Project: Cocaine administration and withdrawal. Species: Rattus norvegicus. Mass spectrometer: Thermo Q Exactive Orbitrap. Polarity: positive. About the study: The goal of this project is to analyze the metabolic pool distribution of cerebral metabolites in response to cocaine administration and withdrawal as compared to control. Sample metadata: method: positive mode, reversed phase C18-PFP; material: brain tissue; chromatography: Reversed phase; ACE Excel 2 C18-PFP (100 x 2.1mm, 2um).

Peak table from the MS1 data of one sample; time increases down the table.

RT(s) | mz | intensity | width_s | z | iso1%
97 | 253.1 | 6.2e4 | 2 | - | -
97 | 455.2 | 5.0e4 | 2 | - | -
97 | 239.1 | 4.3e4 | 4 | - | -
97 | 389.1 | 3.7e4 | 2 | - | -
98 | 339.2 | 7.7e4 | 2 | 1 | 30
98 | 234.1 | 5.9e4 | 3 | - | -
98 | 569.2 | 3.4e4 | 3 | 1 | 51
98 | 456.1 | 1.2e5 | 5 | 1 | 23
98 | 168.2 | 7.1e4 | 5 | - | -
98 | 264.2 | 4.6e4 | 4 | - | -
98 | 427.2 | 4.4e4 | 2 | 1 | 28
98 | 164.1 | 4.0e4 | 21 | - | -
99 | 311.2 | 4.0e4 | 2 | - | -
99 | 215.1 | 3.3e4 | 6 | - | -
99 | 298.1 | 6.5e4 | 2 | - | -
99 | 148.1 | 4.5e4 | 22 | - | -
100 | 302.2 | 4.0e4 | 2 | - | -
100 | 479.4 | 5.1e4 | 2 | - | -
100 | 226.2 | 4.6e4 | 2 | - | -
100 | 412.1 | 4.5e4 | 2 | - | -
101 | 179.2 | 1.1e5 | 2 | - | -
101 | 315.2 | 3.5e4 | 3 | - | -
101 | 319.3 | 6.9e4 | 8 | - | -
101 | 348.2 | 1.3e5 | 6 | 1 | 25
101 | 404.2 | 5.6e4 | 2 | - | -
101 | 460.1 | 3.9e4 | 2 | - | -
101 | 138.2 | 3.4e4 | 13 | - | -
101 | 405.2 | 3.4e4 | 2 | 1 | 33
102 | 423.2 | 1.3e5 | 2 | 1 | 15
102 | 217.2 | 1.0e5 | 2 | - | -
102 | 563.9 | 7.6e4 | 2 | - | -
102 | 339.1 | 7.5e4 | 3 | - | -
102 | 103.2 | 5.1e4 | 21 | - | -
102 | 100.2 | 7.2e4 | 2 | - | -
102 | 414.1 | 4.0e4 | 2 | - | -
102 | 149.1 | 3.8e4 | 18 | - | -
102 | 213.1 | 3.4e4 | 4 | - | -
103 | 150.1 | 1.2e5 | 2 | - | -
103 | 366.2 | 1.1e5 | 3 | 1 | 23
103 | 413.2 | 7.6e4 | 2 | - | -
103 | 95.9 | 6.8e4 | 3 | - | -
103 | 241.3 | 4.5e4 | 5 | - | -
103 | 505.2 | 3.6e4 | 2 | 1 | 50
103 | 505.6 | 8.4e4 | 2 | 1 | 21
103 | 352.9 | 5.6e4 | 2 | - | -
103 | 485.4 | 4.8e4 | 2 | 1 | 46
103 | 192.2 | 4.6e4 | 2 | - | -
103 | 244.0 | 3.9e4 | 2 | - | -
103 | 269.1 | 3.5e4 | 2 | - | -
104 | 243.3 | 1.1e5 | 2 | - | -
104 | 525.5 | 3.4e4 | 2 | 1 | 27
104 | 456.7 | 3.0e4 | 3 | - | -
105 | 346.1 | 9.9e4 | 12 | - | -
105 | 301.0 | 8.9e4 | 2 | 1 | 28
105 | 223.2 | 6.8e4 | 2 | - | -
105 | 384.9 | 4.1e4 | 2 | - | -
106 | 371.1 | 1.3e5 | 2 | - | -
106 | 216.1 | 9.0e4 | 2 | - | -
106 | 204.2 | 5.9e4 | 6 | - | -
106 | 305.8 | 9.2e4 | 2 | - | -
106 | 201.1 | 7.4e4 | 3 | - | -
106 | 184.1 | 4.1e4 | 6 | - | -
106 | 250.2 | 1.4e5 | 2 | - | -
106 | 220.1 | 6.1e4 | 3 | - | -
106 | 228.1 | 5.0e4 | 2 | - | -
106 | 95.6 | 4.0e4 | 2 | - | -
107 | 177.1 | 3.4e4 | 16 | - | -
107 | 455.2 | 3.3e4 | 2 | - | -
107 | 651.0 | 4.1e4 | 3 | - | -
108 | 195.9 | 1.0e5 | 19 | - | -
108 | 104.2 | 3.1e4 | 21 | - | -
108 | 458.0 | 5.6e4 | 5 | - | -
108 | 610.1 | 3.7e4 | 2 | 1 | 36
108 | 333.1 | 3.5e4 | 2 | - | -
109 | 279.2 | 7.9e4 | 3 | - | -
109 | 185.2 | 7.0e4 | 7 | - | -
109 | 95.9 | 5.1e4 | 4 | - | -
109 | 251.2 | 1.3e5 | 2 | 1 | 25
109 | 257.1 | 9.2e4 | 2 | - | -
110 | 186.1 | 8.7e4 | 19 | - | -
110 | 218.1 | 4.9e4 | 3 | - | -
110 | 305.0 | 4.6e4 | 2 | - | -
110 | 128.3 | 1.3e5 | 2 | - | -
110 | 318.0 | 8.8e4 | 1 | - | -
110 | 234.0 | 6.3e4 | 2 | - | -
110 | 452.1 | 6.1e4 | 2 | 1 | 26
110 | 532.4 | 5.3e4 | 2 | - | -
111 | 172.3 | 1.5e5 | 2 | - | -
111 | 144.2 | 7.2e4 | 2 | - | -
111 | 259.2 | 3.1e4 | 2 | - | -
112 | 296.8 | 1.1e5 | 2 | 1 | 32
112 | 310.1 | 7.4e4 | 4 | - | -
112 | 254.7 | 5.1e4 | 2 | - | -
112 | 149.1 | 5.0e4 | 2 | - | -
112 | 503.6 | 3.4e4 | 3 | - | -
112 | 597.8 | 3.3e4 | 2 | - | -
112 | 660.2 | 3.1e4 | 3 | - | -
112 | 243.3 | 6.6e4 | 2 | - | -
112 | 485.4 | 4.1e4 | 2 | 1 | 38
112 | 684.8 | 3.2e4 | 3 | 1 | 51
112 | 264.9 | 3.2e4 | 2 | - | -
112 | 411.9 | 3.1e4 | 3 | - | -
112 | 415.8 | 1.3e5 | 2 | 1 | 25
112 | 277.1 | 8.1e4 | 3 | - | -
112 | 311.0 | 7.7e4 | 2 | - | -
112 | 283.0 | 4.5e4 | 3 | - | -
112 | 714.8 | 3.6e4 | 3 | - | -
112 | 300.0 | 3.2e4 | 3 | - | -
113 | 251.2 | 4.6e4 | 12 | - | -
113 | 526.0 | 4.2e4 | 2 | - | -
113 | 465.0 | 3.1e4 | 2 | - | -
113 | 194.6 | 7.2e4 | 1 | - | -
113 | 246.3 | 4.5e4 | 4 | - | -
113 | 361.1 | 4.3e4 | 4 | - | -
113 | 409.9 | 3.1e4 | 1 | - | -
114 | 221.2 | 7.1e4 | 3 | - | -
114 | 100.2 | 3.5e4 | 20 | - | -
114 | 203.2 | 9.6e4 | 2 | - | -
114 | 216.1 | 3.3e4 | 4 | - | -
114 | 404.1 | 9.9e4 | 3 | 1 | 41
114 | 301.3 | 3.3e4 | 3 | - | -
115 | 490.1 | 5.0e4 | 3 | 1 | 24
115 | 160.2 | 3.5e4 | 2 | - | -
115 | 418.2 | 1.2e5 | 2 | 1 | 39
115 | 606.9 | 4.0e4 | 2 | - | -
115 | 398.2 | 3.8e4 | 4 | 1 | 32
115 | 95.2 | 3.8e4 | 4 | - | -
115 | 417.4 | 3.1e4 | 2 | - | -
115 | 352.1 | 1.0e5 | 6 | - | -
115 | 455.6 | 8.9e4 | 2 | - | -
115 | 204.2 | 3.9e4 | 18 | - | -
115 | 429.0 | 3.9e4 | 2 | 1 | 32
115 | 182.1 | 3.3e4 | 19 | - | -
115 | 638.1 | 3.1e4 | 4 | 1 | 25
116 | 428.5 | 8.8e4 | 2 | - | -
116 | 478.7 | 7.3e4 | 2 | - | -
116 | 384.8 | 6.2e4 | 3 | 1 | 22
116 | 429.5 | 4.9e4 | 3 | - | -
116 | 89.3 | 4.4e4 | 19 | - | -
116 | 257.0 | 1.1e5 | 2 | - | -
116 | 551.0 | 1.1e5 | 2 | 1 | 34
116 | 385.0 | 7.8e4 | 3 | 1 | 31
116 | 210.1 | 7.5e4 | 2 | - | -
116 | 227.0 | 5.1e4 | 2 | - | -
117 | 536.9 | 4.1e4 | 3 | 1 | 41
117 | 504.0 | 3.8e4 | 2 | - | -
117 | 95.6 | 3.7e4 | 8 | - | -
117 | 353.1 | 3.1e4 | 7 | - | -
117 | 223.2 | 6.0e4 | 6 | - | -
117 | 217.1 | 4.3e4 | 14 | - | -
117 | 382.2 | 1.4e5 | 2 | 1 | 21
117 | 195.1 | 8.9e4 | 4 | - | -
117 | 212.1 | 7.7e4 | 5 | - | -
117 | 536.2 | 6.4e4 | 3 | 1 | 41
117 | 402.5 | 3.9e4 | 3 | - | -
117 | 500.9 | 3.3e4 | 3 | - | -
117 | 226.2 | 3.3e4 | 2 | - | -
117 | 383.2 | 3.1e4 | 3 | - | -
118 | 189.1 | 1.2e5 | 2 | - | -
118 | 343.1 | 9.9e4 | 2 | 1 | 20
118 | 216.3 | 5.6e4 | 3 | - | -
118 | 514.0 | 5.1e4 | 3 | - | -
118 | 176.1 | 3.3e4 | 3 | - | -
118 | 219.2 | 4.2e4 | 2 | - | -
118 | 246.2 | 4.0e4 | 2 | - | -
118 | 298.1 | 3.8e4 | 3 | - | -
118 | 264.0 | 3.7e4 | 2 | - | -
119 | 150.1 | 1.3e5 | 2 | - | -
119 | 155.1 | 3.2e4 | 19 | - | -
119 | 348.2 | 4.0e4 | 2 | - | -
119 | 95.3 | 3.4e4 | 7 | - | -
119 | 435.2 | 4.5e4 | 4 | - | -
119 | 260.1 | 3.5e4 | 2 | - | -
120 | 434.4 | 6.8e4 | 2 | - | -
120 | 290.0 | 3.3e4 | 2 | - | -
120 | 525.1 | 3.1e4 | 3 | - | -
120 | 593.9 | 1.1e5 | 2 | 1 | 49
120 | 492.2 | 5.9e4 | 5 | 1 | 41
120 | 593.3 | 5.6e4 | 2 | - | -
120 | 319.1 | 4.2e4 | 2 | - | -
120 | 351.0 | 4.0e4 | 2 | - | -
120 | 437.6 | 3.9e4 | 4 | - | -
120 | 321.4 | 3.1e4 | 3 | - | -
120 | 280.1 | 3.1e4 | 3 | - | -
121 | 602.4 | 1.3e5 | 2 | - | -
121 | 242.2 | 6.4e4 | 2 | 1 | 25
121 | 363.4 | 3.7e4 | 2 | - | -
121 | 350.4 | 3.5e4 | 4 | - | -
121 | 901.8 | 3.1e4 | 2 | 1 | 60
121 | 601.5 | 1.0e5 | 2 | - | -
121 | 361.5 | 9.8e4 | 2 | - | -
121 | 238.3 | 8.5e4 | 2 | - | -
121 | 520.0 | 7.5e4 | 2 | 1 | 30
121 | 382.1 | 5.9e4 | 2 | - | -
121 | 373.1 | 5.1e4 | 4 | - | -
121 | 237.2 | 3.7e4 | 2 | - | -
121 | 536.8 | 3.7e4 | 3 | 1 | 41
122 | 184.2 | 4.8e4 | 3 | - | -
122 | 195.4 | 8.7e4 | 2 | - | -
122 | 475.1 | 6.7e4 | 2 | 1 | 35
